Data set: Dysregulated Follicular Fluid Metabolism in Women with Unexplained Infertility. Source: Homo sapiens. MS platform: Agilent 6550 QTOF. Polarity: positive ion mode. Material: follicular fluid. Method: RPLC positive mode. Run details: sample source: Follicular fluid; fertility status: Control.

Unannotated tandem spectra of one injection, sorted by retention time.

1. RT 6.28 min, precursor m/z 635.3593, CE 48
M/Z,I
102.0899,100
123.1164,22
128.1045,7
159.0604,4
202.1031,11
216.1194,33
242.1352,8
298.1961,9
385.2621,6
416.2187,3

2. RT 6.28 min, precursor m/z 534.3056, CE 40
M/Z,I
100.0395,9
103.0364,100
108.0873,9
115.0174,4
118.0843,8
121.0622,7
131.0701,9
133.0808,14
137.0548,4
142.0525,3
147.0794,5
158.0657,11
162.0494,6
164.0716,5
164.9171,5
169.9824,6
175.0922,5
253.1908,5
317.0865,4
322.2650,4
325.1486,6
360.2534,6
386.9258,5
387.1219,4
388.9218,3
402.9542,4
460.9648,4
462.9440,11
475.3178,4

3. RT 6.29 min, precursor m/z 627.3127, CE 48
M/Z,I
126.0162,1
137.0135,4
138.9144,6
144.0964,3
145.0481,5
156.0589,2
158.9038,2
175.0505,2
200.0524,7
202.1068,2
209.0474,4
221.0004,1
231.9697,1
243.1233,5
244.1547,2
261.1266,3
278.8461,1
288.8161,3
289.8746,1
327.9605,3
332.1186,1
344.9451,3
349.1753,3
403.1984,1
405.1949,10
477.7568,1
565.1962,2
565.2753,15
565.8049,1
566.2399,1
566.2881,1
567.2818,4
569.2206,3
625.2996,6
627.3111,100

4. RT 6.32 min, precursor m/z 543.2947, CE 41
M/Z,I
107.0470,4
111.0429,100
117.0869,8
121.0590,3
125.0571,22
129.0599,9
133.0837,63
138.0631,3
155.0658,24
175.0920,11

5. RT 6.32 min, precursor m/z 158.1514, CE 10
M/Z,I
101.9599,2
102.0892,27
114.9877,4
116.1040,2
142.0738,2
158.1511,100

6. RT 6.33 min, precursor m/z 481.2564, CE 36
M/Z,I
134.0870,1
479.2372,1
481.2568,100

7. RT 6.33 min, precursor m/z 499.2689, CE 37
M/Z,I
100.0740,23
101.0196,14
101.0583,26
103.0353,10
107.0689,30
111.0411,100
114.0883,28
115.1020,12
125.0568,8
126.0991,9
133.0833,57
142.1179,17
142.9382,6
162.9240,7
174.1440,3
186.1080,9
189.0378,8
208.1269,4
209.1604,11
226.1868,28
228.1566,17
228.1987,9
322.2455,34
339.2646,8
435.3252,15
436.3357,6
453.3335,11
497.2408,15

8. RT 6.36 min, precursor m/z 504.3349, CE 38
M/Z,I
105.0674,17
109.0598,14
133.0841,100
161.1288,28
177.1116,5
302.1394,13

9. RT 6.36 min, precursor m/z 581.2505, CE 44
M/Z,I
109.0998,14
115.0051,15
136.9238,13
145.0179,22
148.0594,21
151.0122,3
164.9177,20
189.0065,13
233.0690,21
277.0873,25
360.2130,18
405.1312,9
407.1035,4
493.2056,9
521.2604,24
537.2169,9
581.2480,100

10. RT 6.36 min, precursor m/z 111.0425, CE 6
M/Z,I
110.0797,1
111.0036,4
111.0430,100
111.0785,7

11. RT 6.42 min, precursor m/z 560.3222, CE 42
M/Z,I
102.0585,4
107.0696,4
109.0272,4
109.0635,6
111.0425,65
112.0469,5
113.0570,10
117.0574,5
117.0875,8
119.0492,4
120.0534,4
125.0588,12
127.0441,4
127.0745,3
129.0527,14
131.0666,5
133.0840,100
135.1009,4
137.0556,8
151.0946,6
155.0670,29
156.0718,3
157.0830,5
175.0962,5
199.0916,13
243.1182,6
287.1428,11
331.1663,6

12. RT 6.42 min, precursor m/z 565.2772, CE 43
M/Z,I
565.2068,1
565.2772,100
565.3623,5
565.3960,3
565.4576,1
